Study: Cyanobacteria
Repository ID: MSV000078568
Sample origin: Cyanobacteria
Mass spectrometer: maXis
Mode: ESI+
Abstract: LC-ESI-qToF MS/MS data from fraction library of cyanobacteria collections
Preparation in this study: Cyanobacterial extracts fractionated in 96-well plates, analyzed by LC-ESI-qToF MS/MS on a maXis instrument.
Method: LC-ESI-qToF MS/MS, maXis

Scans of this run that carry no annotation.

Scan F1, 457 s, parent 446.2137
145.103 <1>, 168.047 <1>, 169.053 <1>, 221.055 <1>, 234.033 <1>, 292.265 <1>, 303.019 <1>, 325.157 <1>, 331.153 <1>, 332.168 <1>, 335.834 <1>, 341.180 <1>, 346.243 <1>, 349.662 <1>, 355.211 <1>, 368.239 <1>, 398.239 <1>, 410.026 <1>, 429.195 <1>, 443.335 <12>, 444.337 <5>, 446.216 <100>

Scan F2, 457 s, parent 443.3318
87.907 <3>, 166.078 <4>, 168.044 <4>, 173.100 <5>, 180.050 <3>, 180.085 <4>, 211.082 <3>, 243.725 <4>, 263.109 <3>, 268.179 <3>, 301.179 <5>, 329.225 <4>, 333.140 <4>, 336.235 <5>, 350.776 <4>, 357.311 <3>, 362.105 <4>, 378.237 <4>, 425.283 <4>, 441.232 <4>, 441.331 <4>, 443.334 <100>

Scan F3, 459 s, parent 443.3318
111.058 <8>, 118.063 <4>, 166.065 <4>, 174.096 <4>, 185.133 <4>, 188.905 <4>, 199.106 <5>, 217.054 <5>, 218.164 <4>, 220.083 <4>, 223.131 <6>, 252.208 <4>, 255.195 <4>, 258.023 <4>, 259.168 <4>, 264.156 <5>, 277.207 <4>, 280.080 <4>, 399.278 <5>, 441.285 <4>, 441.382 <4>, 443.333 <100>

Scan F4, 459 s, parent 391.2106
111.026 <23>, 135.115 <28>, 152.053 <30>, 153.059 <26>, 162.036 <43>, 178.070 <100>, 179.075 <53>, 191.070 <22>, 192.083 <74>, 193.090 <20>, 194.083 <23>, 196.079 <29>, 201.071 <22>, 232.075 <28>, 232.114 <34>, 233.080 <26>, 248.102 <19>, 277.114 <26>, 296.132 <31>, 340.168 <25>, 358.210 <19>, 391.210 <57>

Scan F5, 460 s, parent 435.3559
121.106 <8>, 128.120 <6>, 136.019 <7>, 147.119 <6>, 152.060 <6>, 177.055 <5>, 260.111 <6>, 261.223 <12>, 263.225 <5>, 315.263 <6>, 332.011 <6>, 332.294 <100>, 333.296 <18>, 334.301 <6>, 360.288 <73>, 361.291 <12>, 362.294 <10>, 369.239 <5>, 410.251 <6>, 417.350 <21>, 418.343 <13>, 435.360 <18>

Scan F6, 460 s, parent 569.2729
166.076 <7>, 276.134 <7>, 278.178 <7>, 286.846 <8>, 358.172 <10>, 395.224 <15>, 410.199 <8>, 423.213 <11>, 425.229 <7>, 453.233 <10>, 454.240 <9>, 458.244 <7>, 466.234 <7>, 468.257 <7>, 469.257 <7>, 479.240 <7>, 481.221 <9>, 496.238 <9>, 541.278 <23>, 542.284 <8>, 567.292 <38>, 569.273 <100>

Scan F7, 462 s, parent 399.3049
112.021 <3>, 127.005 <4>, 152.050 <4>, 153.071 <5>, 154.065 <4>, 166.069 <4>, 178.079 <4>, 187.014 <3>, 190.067 <4>, 192.084 <3>, 201.080 <4>, 225.110 <5>, 231.052 <4>, 235.098 <3>, 278.115 <4>, 283.266 <4>, 314.246 <4>, 335.185 <4>, 351.215 <4>, 353.179 <4>, 358.184 <4>, 399.309 <100>

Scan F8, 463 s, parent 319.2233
101.058 <8>, 129.068 <10>, 131.085 <16>, 133.102 <7>, 137.137 <7>, 145.102 <11>, 147.113 <9>, 149.098 <12>, 159.114 <10>, 161.129 <7>, 165.093 <7>, 175.149 <7>, 179.135 <7>, 185.127 <10>, 199.134 <12>, 199.154 <8>, 219.179 <11>, 221.162 <7>, 275.198 <19>, 303.231 <8>, 317.214 <9>, 319.225 <100>

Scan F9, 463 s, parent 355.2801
100.078 <9>, 108.997 <8>, 140.053 <9>, 161.128 <10>, 163.115 <9>, 173.132 <7>, 174.112 <8>, 188.034 <8>, 193.156 <8>, 202.097 <8>, 212.206 <11>, 213.079 <9>, 248.157 <7>, 252.204 <9>, 257.161 <8>, 285.141 <7>, 307.139 <8>, 331.308 <12>, 351.716 <8>, 353.201 <13>, 353.257 <7>, 355.283 <100>

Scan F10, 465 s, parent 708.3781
109.101 <6>, 117.863 <6>, 166.082 <7>, 168.054 <7>, 237.066 <8>, 268.120 <7>, 337.237 <6>, 367.231 <10>, 409.228 <12>, 433.171 <7>, 463.297 <7>, 479.312 <7>, 482.213 <16>, 483.205 <12>, 495.252 <9>, 496.230 <8>, 552.454 <7>, 609.326 <11>, 705.214 <7>, 705.442 <8>, 706.440 <14>, 708.383 <100>

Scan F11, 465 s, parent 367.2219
94.860 <7>, 112.040 <7>, 142.098 <6>, 143.024 <5>, 161.133 <7>, 181.061 <6>, 187.126 <7>, 195.044 <6>, 222.163 <5>, 227.073 <5>, 235.124 <6>, 237.167 <5>, 258.282 <6>, 265.147 <6>, 267.153 <7>, 319.241 <7>, 320.301 <5>, 330.215 <8>, 334.118 <7>, 367.224 <100>

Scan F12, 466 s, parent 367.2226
97.098 <3>, 120.085 <4>, 130.069 <3>, 140.045 <5>, 179.151 <3>, 207.099 <4>, 282.183 <3>, 286.310 <4>, 293.211 <3>, 302.219 <3>, 309.165 <2>, 341.937 <4>, 343.182 <4>, 350.331 <3>, 367.223 <100>

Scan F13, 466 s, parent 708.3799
166.086 <7>, 198.893 <8>, 205.207 <9>, 235.129 <9>, 238.102 <9>, 243.945 <8>, 253.138 <8>, 326.198 <7>, 329.127 <7>, 343.149 <8>, 367.227 <14>, 368.225 <12>, 398.206 <8>, 415.176 <7>, 482.211 <29>, 515.210 <7>, 530.226 <7>, 579.397 <7>, 609.322 <15>, 610.309 <8>, 637.402 <13>, 708.384 <100>

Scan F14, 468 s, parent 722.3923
201.128 <3>, 203.157 <3>, 203.179 <2>, 258.147 <3>, 268.088 <5>, 277.223 <3>, 314.853 <3>, 346.235 <3>, 361.231 <5>, 373.200 <3>, 412.257 <3>, 425.126 <2>, 480.242 <3>, 510.245 <22>, 511.254 <7>, 577.333 <4>, 605.315 <6>, 623.324 <5>, 624.333 <5>, 625.310 <3>, 688.893 <3>, 722.396 <100>

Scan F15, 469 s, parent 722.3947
225.158 <2>, 268.095 <2>, 275.054 <1>, 298.195 <1>, 319.178 <2>, 361.234 <1>, 363.157 <1>, 381.183 <2>, 452.247 <1>, 480.241 <3>, 481.249 <2>, 510.246 <23>, 511.249 <6>, 523.278 <1>, 538.611 <1>, 538.990 <1>, 552.260 <2>, 605.320 <7>, 606.325 <3>, 623.328 <5>, 624.335 <6>, 722.399 <100>

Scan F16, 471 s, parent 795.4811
168.049 <9>, 173.087 <10>, 205.159 <9>, 208.143 <10>, 258.195 <9>, 287.136 <10>, 291.194 <13>, 319.227 <11>, 340.236 <10>, 362.923 <10>, 376.221 <14>, 422.050 <9>, 425.181 <13>, 448.237 <9>, 509.269 <16>, 581.286 <13>, 637.351 <9>, 693.383 <16>, 694.385 <14>, 721.430 <13>, 787.327 <10>, 795.482 <100>

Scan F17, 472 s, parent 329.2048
91.055 <5>, 117.071 <8>, 129.074 <4>, 142.076 <4>, 145.106 <3>, 157.101 <4>, 166.074 <3>, 181.112 <4>, 185.139 <4>, 207.207 <4>, 211.114 <3>, 227.184 <5>, 241.191 <3>, 251.050 <4>, 255.209 <4>, 265.190 <3>, 281.191 <4>, 283.203 <10>, 284.213 <5>, 285.214 <3>, 299.816 <5>, 329.206 <100>

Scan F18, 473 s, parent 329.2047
111.115 <7>, 121.095 <6>, 123.121 <8>, 129.093 <7>, 131.088 <9>, 133.101 <7>, 145.098 <6>, 149.134 <7>, 155.087 <7>, 174.044 <7>, 185.128 <8>, 212.803 <8>, 223.152 <7>, 224.158 <8>, 235.179 <6>, 241.198 <10>, 265.195 <9>, 283.208 <11>, 286.306 <7>, 300.157 <6>, 327.209 <6>, 329.206 <100>

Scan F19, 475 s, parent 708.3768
149.003 <9>, 169.096 <9>, 192.087 <9>, 209.095 <11>, 277.141 <9>, 319.223 <9>, 323.197 <9>, 369.245 <9>, 376.238 <9>, 385.173 <20>, 386.159 <9>, 416.210 <11>, 416.239 <18>, 437.298 <10>, 483.224 <14>, 489.109 <11>, 494.282 <9>, 496.229 <17>, 508.328 <10>, 623.288 <11>, 706.403 <12>, 708.384 <100>

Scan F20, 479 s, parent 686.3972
97.100 <3>, 118.087 <3>, 186.125 <2>, 197.115 <3>, 200.119 <2>, 202.774 <2>, 214.123 <3>, 215.127 <3>, 231.170 <7>, 242.117 <66>, 243.120 <23>, 250.089 <2>, 309.045 <2>, 332.203 <5>, 340.169 <2>, 371.212 <2>, 373.276 <3>, 445.290 <100>, 446.293 <21>, 447.297 <5>, 609.814 <2>, 684.400 <2>

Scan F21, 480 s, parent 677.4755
107.081 <9>, 109.105 <10>, 140.052 <9>, 166.067 <18>, 173.118 <10>, 179.103 <10>, 219.109 <9>, 222.109 <11>, 224.111 <19>, 278.105 <9>, 319.224 <16>, 344.208 <10>, 374.213 <10>, 384.228 <10>, 394.225 <10>, 408.230 <11>, 469.225 <13>, 503.241 <12>, 615.558 <14>, 646.403 <10>, 656.410 <10>, 677.477 <100>

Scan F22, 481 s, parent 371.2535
105.079 <3>, 140.963 <3>, 142.074 <3>, 151.112 <3>, 157.101 <6>, 165.049 <3>, 166.032 <3>, 177.076 <3>, 192.085 <6>, 210.769 <3>, 212.167 <3>, 273.208 <3>, 289.054 <3>, 290.165 <3>, 298.170 <3>, 324.177 <6>, 324.234 <3>, 325.170 <3>, 342.184 <10>, 368.218 <4>, 369.237 <9>, 371.255 <100>

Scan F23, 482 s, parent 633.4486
131.086 <9>, 141.096 <7>, 180.083 <8>, 187.148 <9>, 227.094 <8>, 258.237 <9>, 294.150 <8>, 313.287 <8>, 319.077 <7>, 319.222 <18>, 320.226 <8>, 342.174 <7>, 378.237 <7>, 392.225 <8>, 397.695 <8>, 486.222 <8>, 517.229 <8>, 535.336 <10>, 567.383 <9>, 630.374 <8>, 631.333 <8>, 633.453 <100>

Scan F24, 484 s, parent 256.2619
102.091 <3>, 111.119 <2>, 123.110 <2>, 138.130 <3>, 163.071 <2>, 215.030 <2>, 216.926 <3>, 223.131 <3>, 231.058 <2>, 233.056 <2>, 234.947 <3>, 236.934 <2>, 237.158 <2>, 240.079 <2>, 240.279 <3>, 241.051 <2>, 246.164 <3>, 256.264 <100>

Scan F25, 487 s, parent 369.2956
143.083 <5>, 145.105 <6>, 153.125 <5>, 157.096 <6>, 168.052 <5>, 170.110 <8>, 171.113 <4>, 172.114 <5>, 187.077 <4>, 195.008 <7>, 222.065 <4>, 235.157 <6>, 302.167 <5>, 326.213 <5>, 326.705 <5>, 327.202 <5>, 338.191 <6>, 340.724 <5>, 353.248 <5>, 367.226 <39>, 367.709 <5>, 369.298 <100>

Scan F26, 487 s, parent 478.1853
148.072 <6>, 160.018 <6>, 178.109 <6>, 188.102 <4>, 201.060 <7>, 226.953 <5>, 256.124 <5>, 287.130 <5>, 288.149 <6>, 300.147 <6>, 323.218 <9>, 323.708 <5>, 368.207 <5>, 398.219 <8>, 400.216 <5>, 420.694 <5>, 436.728 <6>, 456.989 <5>, 458.705 <5>, 462.208 <5>, 475.281 <6>, 478.190 <100>

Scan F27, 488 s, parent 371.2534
111.117 <7>, 143.101 <9>, 147.088 <7>, 158.103 <7>, 192.090 <8>, 197.036 <7>, 206.103 <9>, 250.165 <7>, 265.199 <6>, 273.189 <6>, 277.214 <6>, 301.178 <7>, 308.151 <6>, 314.193 <8>, 324.179 <7>, 327.908 <6>, 341.184 <7>, 342.185 <12>, 368.236 <6>, 369.242 <26>, 369.300 <63>, 371.256 <100>

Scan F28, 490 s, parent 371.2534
129.052 <4>, 132.104 <5>, 137.100 <6>, 141.070 <4>, 157.088 <5>, 176.055 <4>, 192.077 <9>, 235.157 <5>, 239.055 <5>, 256.720 <5>, 259.165 <4>, 268.114 <4>, 273.156 <5>, 307.194 <4>, 324.183 <6>, 325.180 <6>, 340.166 <5>, 342.186 <11>, 356.212 <4>, 369.240 <24>, 369.297 <35>, 371.256 <100>

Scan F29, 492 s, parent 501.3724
108.089 <6>, 125.101 <8>, 141.065 <6>, 153.066 <9>, 159.065 <6>, 197.128 <6>, 226.952 <6>, 232.133 <5>, 289.140 <6>, 329.131 <6>, 351.271 <7>, 367.228 <5>, 397.203 <6>, 404.171 <6>, 424.220 <5>, 431.193 <6>, 434.310 <7>, 436.171 <6>, 443.123 <6>, 467.804 <7>, 474.162 <6>, 501.375 <100>

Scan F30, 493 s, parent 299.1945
107.085 <2>, 121.105 <4>, 137.133 <4>, 139.120 <3>, 151.100 <3>, 152.159 <3>, 154.129 <2>, 163.149 <4>, 182.165 <2>, 199.177 <4>, 202.109 <3>, 219.210 <4>, 220.215 <4>, 222.098 <2>, 238.225 <5>, 251.200 <11>, 256.131 <3>, 256.233 <4>, 257.159 <4>, 297.175 <2>, 297.237 <5>, 299.196 <100>

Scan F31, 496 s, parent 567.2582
168.048 <4>, 221.120 <3>, 226.049 <4>, 283.147 <3>, 286.312 <5>, 307.219 <4>, 317.182 <4>, 362.924 <6>, 422.247 <4>, 450.237 <3>, 465.236 <4>, 466.238 <4>, 479.221 <8>, 495.279 <4>, 503.245 <5>, 521.253 <3>, 523.272 <10>, 539.263 <6>, 540.269 <4>, 549.250 <4>, 550.253 <4>, 567.261 <100>

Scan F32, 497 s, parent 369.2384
141.077 <5>, 142.083 <7>, 163.148 <6>, 173.071 <5>, 181.115 <5>, 185.014 <5>, 217.107 <5>, 218.244 <6>, 256.947 <5>, 269.086 <5>, 272.137 <4>, 281.171 <5>, 282.143 <5>, 287.123 <4>, 299.196 <5>, 300.157 <5>, 323.161 <5>, 344.219 <7>, 345.225 <5>, 350.757 <5>, 367.232 <9>, 369.239 <100>

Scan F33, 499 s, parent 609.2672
251.154 <4>, 307.223 <4>, 475.207 <6>, 476.272 <4>, 477.227 <7>, 485.241 <5>, 487.208 <8>, 489.226 <6>, 503.244 <7>, 504.250 <5>, 515.241 <4>, 517.237 <4>, 521.250 <8>, 531.245 <6>, 532.243 <5>, 550.259 <17>, 551.254 <5>, 559.238 <9>, 577.237 <5>, 578.251 <8>, 591.257 <12>, 609.269 <100>

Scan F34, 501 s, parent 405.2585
100.074 <3>, 105.069 <3>, 152.060 <3>, 153.062 <4>, 166.072 <4>, 168.053 <3>, 175.114 <3>, 178.087 <3>, 195.102 <3>, 235.073 <7>, 248.108 <3>, 250.134 <7>, 278.128 <4>, 294.114 <4>, 296.122 <4>, 298.134 <3>, 301.151 <4>, 307.223 <12>, 351.164 <3>, 356.160 <4>, 358.218 <4>, 405.261 <100>

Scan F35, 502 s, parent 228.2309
137.131 <11>, 186.966 <8>, 199.064 <8>, 202.919 <12>, 212.202 <8>, 228.232 <100>

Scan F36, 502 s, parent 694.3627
228.064 <9>, 244.148 <8>, 311.265 <9>, 333.240 <10>, 345.236 <17>, 369.240 <17>, 379.228 <8>, 382.168 <8>, 392.225 <9>, 482.209 <21>, 503.229 <7>, 520.229 <7>, 549.296 <8>, 567.298 <8>, 570.288 <8>, 595.299 <11>, 596.300 <8>, 597.318 <9>, 621.311 <8>, 689.908 <8>, 690.417 <9>, 694.366 <100>

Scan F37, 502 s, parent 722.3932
168.055 <6>, 185.133 <5>, 243.123 <10>, 264.101 <7>, 281.215 <5>, 320.226 <6>, 342.170 <6>, 345.169 <6>, 368.197 <7>, 385.161 <8>, 388.211 <8>, 397.195 <6>, 398.311 <6>, 412.246 <5>, 497.226 <7>, 510.273 <6>, 609.294 <6>, 623.330 <10>, 636.374 <6>, 657.131 <6>, 659.409 <6>, 722.396 <100>

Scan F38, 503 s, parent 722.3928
145.067 <8>, 168.047 <7>, 197.089 <7>, 197.117 <13>, 232.133 <7>, 241.103 <7>, 280.177 <7>, 285.157 <7>, 366.241 <10>, 385.159 <12>, 390.264 <7>, 428.165 <7>, 456.236 <7>, 496.235 <12>, 497.234 <10>, 508.283 <7>, 601.298 <7>, 605.305 <12>, 609.334 <8>, 719.380 <8>, 720.387 <7>, 722.397 <100>

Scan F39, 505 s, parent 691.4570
150.096 <23>, 156.037 <22>, 194.111 <20>, 210.089 <19>, 215.125 <20>, 234.112 <23>, 286.139 <20>, 307.236 <20>, 358.214 <23>, 424.893 <20>, 475.719 <26>, 482.215 <81>, 482.260 <21>, 483.223 <47>, 590.817 <22>, 595.295 <30>, 640.498 <20>, 650.332 <20>, 673.373 <22>, 675.146 <19>, 686.941 <19>, 691.454 <100>

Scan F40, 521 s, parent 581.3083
166.071 <18>, 180.093 <10>, 200.152 <9>, 224.116 <8>, 226.162 <8>, 280.137 <12>, 311.152 <9>, 325.231 <9>, 339.296 <8>, 360.228 <9>, 362.926 <10>, 365.284 <15>, 374.256 <8>, 377.246 <9>, 379.933 <14>, 421.238 <16>, 479.247 <9>, 549.348 <10>, 550.355 <10>, 564.442 <9>, 579.393 <8>, 581.312 <100>

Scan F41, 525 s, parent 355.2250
135.060 <8>, 137.026 <11>, 139.089 <10>, 166.071 <7>, 178.060 <9>, 225.208 <8>, 275.120 <7>, 285.106 <9>, 299.192 <8>, 311.191 <9>, 317.220 <10>, 322.653 <8>, 332.302 <6>, 333.295 <5>, 335.265 <7>, 353.279 <6>, 355.228 <100>

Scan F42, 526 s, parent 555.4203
138.100 <3>, 166.066 <4>, 168.060 <3>, 206.115 <4>, 239.093 <2>, 263.144 <3>, 278.117 <3>, 307.222 <3>, 347.255 <2>, 362.940 <3>, 363.841 <3>, 390.225 <3>, 394.107 <3>, 445.985 <3>, 468.269 <3>, 477.305 <3>, 491.837 <3>, 528.767 <2>, 553.261 <4>, 553.318 <4>, 553.760 <3>, 555.423 <100>

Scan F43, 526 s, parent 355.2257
128.066 <5>, 144.086 <6>, 149.030 <4>, 158.964 <4>, 164.051 <4>, 178.067 <18>, 179.095 <4>, 218.903 <5>, 258.125 <4>, 266.123 <4>, 271.176 <6>, 279.239 <4>, 283.187 <4>, 296.010 <4>, 313.291 <4>, 317.274 <5>, 326.197 <5>, 331.305 <4>, 332.304 <5>, 353.293 <4>, 355.228 <100>

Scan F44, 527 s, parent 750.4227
166.066 <11>, 220.940 <8>, 226.953 <6>, 329.109 <7>, 338.092 <7>, 382.181 <6>, 417.248 <7>, 419.276 <7>, 426.248 <7>, 480.242 <6>, 507.332 <7>, 511.140 <7>, 522.602 <6>, 538.278 <14>, 538.289 <20>, 539.287 <8>, 593.370 <6>, 633.353 <7>, 639.798 <7>, 651.351 <8>, 652.364 <6>, 750.430 <100>

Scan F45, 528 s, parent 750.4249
123.121 <8>, 140.968 <7>, 148.113 <8>, 166.069 <9>, 268.090 <6>, 281.128 <6>, 290.933 <6>, 313.101 <7>, 355.143 <7>, 380.202 <6>, 399.221 <7>, 404.127 <6>, 438.256 <7>, 481.229 <8>, 525.272 <6>, 538.273 <26>, 539.282 <9>, 540.290 <7>, 542.354 <6>, 611.124 <7>, 633.353 <10>, 750.429 <100>

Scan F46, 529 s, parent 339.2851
133.110 <5>, 135.055 <4>, 320.176 <4>, 336.779 <4>, 339.287 <100>

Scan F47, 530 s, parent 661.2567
109.112 <8>, 135.115 <9>, 137.096 <9>, 142.941 <8>, 167.070 <9>, 184.124 <8>, 196.082 <8>, 199.016 <8>, 235.133 <8>, 313.287 <9>, 326.108 <10>, 328.209 <9>, 339.293 <9>, 340.286 <13>, 347.254 <100>, 348.259 <34>, 392.146 <9>, 411.199 <8>, 443.232 <12>, 499.245 <13>, 659.406 <9>, 661.264 <13>

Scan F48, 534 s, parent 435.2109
105.069 <4>, 145.086 <5>, 217.083 <100>, 218.086 <10>, 218.135 <4>, 218.214 <4>, 219.089 <5>, 224.107 <5>, 241.118 <38>, 242.126 <10>, 259.129 <4>, 259.179 <6>, 263.234 <5>, 296.126 <5>, 348.319 <6>, 349.248 <4>, 365.266 <4>, 366.282 <4>, 409.236 <4>, 415.350 <5>, 426.235 <4>, 435.215 <15>

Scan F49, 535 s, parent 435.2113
105.087 <3>, 110.848 <3>, 112.075 <3>, 123.105 <3>, 148.814 <3>, 186.134 <3>, 217.049 <3>, 217.085 <100>, 217.120 <3>, 218.086 <11>, 219.136 <7>, 235.115 <3>, 241.120 <45>, 242.128 <4>, 249.117 <3>, 259.130 <7>, 338.234 <3>, 387.260 <3>, 389.180 <3>, 433.214 <3>, 433.310 <3>, 435.217 <20>

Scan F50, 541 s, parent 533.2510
119.089 <4>, 129.059 <5>, 165.093 <7>, 237.111 <7>, 252.154 <8>, 279.228 <8>, 352.145 <4>, 371.113 <7>, 462.230 <4>, 472.223 <7>, 473.226 <5>, 479.259 <5>, 485.190 <5>, 500.219 <9>, 501.221 <7>, 505.263 <6>, 515.240 <44>, 516.248 <11>, 517.247 <7>, 530.458 <5>, 531.446 <5>, 533.253 <100>

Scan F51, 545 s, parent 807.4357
148.074 <1>, 191.104 <2>, 202.122 <3>, 287.161 <2>, 290.117 <2>, 317.106 <2>, 318.116 <1>, 352.228 <2>, 366.239 <5>, 367.242 <1>, 368.205 <3>, 385.236 <2>, 398.229 <10>, 399.229 <2>, 430.209 <3>, 432.202 <2>, 447.191 <2>, 464.189 <4>, 465.189 <2>, 639.317 <1>, 789.434 <3>, 807.443 <100>

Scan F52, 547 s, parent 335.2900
138.137 <7>, 177.111 <7>, 189.121 <8>, 200.978 <6>, 207.136 <7>, 235.120 <6>, 236.138 <7>, 239.237 <5>, 257.246 <6>, 271.261 <5>, 292.230 <7>, 294.057 <6>, 295.297 <7>, 299.158 <6>, 313.208 <6>, 323.117 <7>, 325.192 <7>, 331.761 <7>, 332.043 <6>, 333.313 <6>, 333.394 <6>, 335.292 <100>

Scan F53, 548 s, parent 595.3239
166.066 <2>, 421.242 <5>, 422.248 <2>, 435.267 <3>, 460.223 <4>, 476.254 <3>, 491.251 <2>, 493.256 <2>, 494.261 <2>, 506.224 <2>, 507.272 <3>, 522.297 <7>, 523.305 <2>, 533.253 <11>, 534.258 <6>, 565.282 <2>, 566.289 <2>, 567.292 <6>, 593.274 <62>, 593.366 <3>, 593.416 <2>, 595.327 <100>

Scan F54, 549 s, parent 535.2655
372.359 <4>, 419.192 <5>, 419.208 <6>, 433.209 <11>, 434.202 <7>, 434.244 <7>, 435.253 <6>, 436.255 <6>, 447.212 <16>, 448.228 <6>, 461.228 <5>, 463.279 <6>, 478.247 <4>, 497.778 <4>, 505.255 <6>, 506.230 <10>, 507.276 <14>, 508.281 <8>, 520.249 <4>, 533.253 <15>, 533.446 <7>, 535.271 <100>

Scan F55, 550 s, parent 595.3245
421.237 <11>, 422.241 <2>, 423.244 <1>, 435.255 <2>, 465.231 <2>, 476.259 <3>, 477.259 <1>, 479.243 <7>, 480.247 <1>, 493.260 <2>, 494.265 <2>, 507.281 <2>, 522.299 <7>, 523.301 <5>, 533.259 <2>, 535.302 <2>, 566.284 <2>, 567.299 <8>, 568.302 <4>, 569.307 <2>, 593.276 <6>, 595.330 <100>

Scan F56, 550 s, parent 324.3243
95.087 <7>, 97.924 <7>, 114.112 <6>, 121.098 <5>, 157.123 <6>, 167.197 <5>, 183.135 <7>, 184.176 <5>, 195.183 <5>, 210.219 <5>, 212.197 <5>, 219.207 <6>, 265.179 <5>, 265.271 <5>, 279.229 <5>, 303.228 <5>, 324.328 <100>

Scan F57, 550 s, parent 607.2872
166.071 <4>, 223.182 <3>, 327.236 <5>, 433.234 <3>, 437.236 <3>, 460.219 <4>, 461.231 <5>, 463.206 <3>, 464.749 <3>, 478.254 <5>, 506.261 <3>, 507.266 <3>, 533.255 <29>, 534.257 <12>, 535.167 <3>, 535.272 <10>, 536.273 <6>, 537.273 <3>, 550.254 <8>, 561.240 <4>, 605.411 <4>, 607.292 <100>

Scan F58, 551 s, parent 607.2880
327.229 <4>, 434.250 <2>, 435.241 <4>, 445.208 <4>, 447.213 <5>, 460.223 <3>, 461.230 <5>, 462.240 <3>, 463.214 <3>, 489.263 <3>, 519.236 <6>, 533.254 <29>, 534.257 <13>, 535.270 <21>, 536.271 <13>, 550.258 <15>, 551.257 <10>, 561.237 <2>, 579.293 <2>, 589.281 <2>, 592.263 <3>, 607.292 <100>

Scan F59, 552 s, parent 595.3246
296.130 <3>, 302.857 <2>, 328.276 <2>, 421.238 <12>, 422.244 <7>, 435.251 <3>, 463.213 <2>, 465.220 <4>, 479.244 <8>, 480.256 <3>, 493.264 <3>, 507.268 <4>, 522.297 <6>, 523.302 <4>, 533.257 <3>, 534.250 <3>, 538.251 <2>, 566.278 <3>, 567.299 <9>, 568.308 <6>, 593.273 <7>, 595.327 <100>

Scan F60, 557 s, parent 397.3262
141.955 <6>, 142.977 <4>, 162.980 <5>, 168.068 <5>, 177.952 <5>, 209.022 <5>, 237.163 <5>, 250.130 <5>, 254.188 <4>, 264.146 <5>, 280.138 <9>, 296.134 <6>, 313.170 <11>, 319.226 <4>, 331.176 <8>, 335.181 <6>, 344.177 <5>, 351.178 <4>, 355.188 <5>, 367.200 <8>, 381.307 <5>, 397.328 <100>
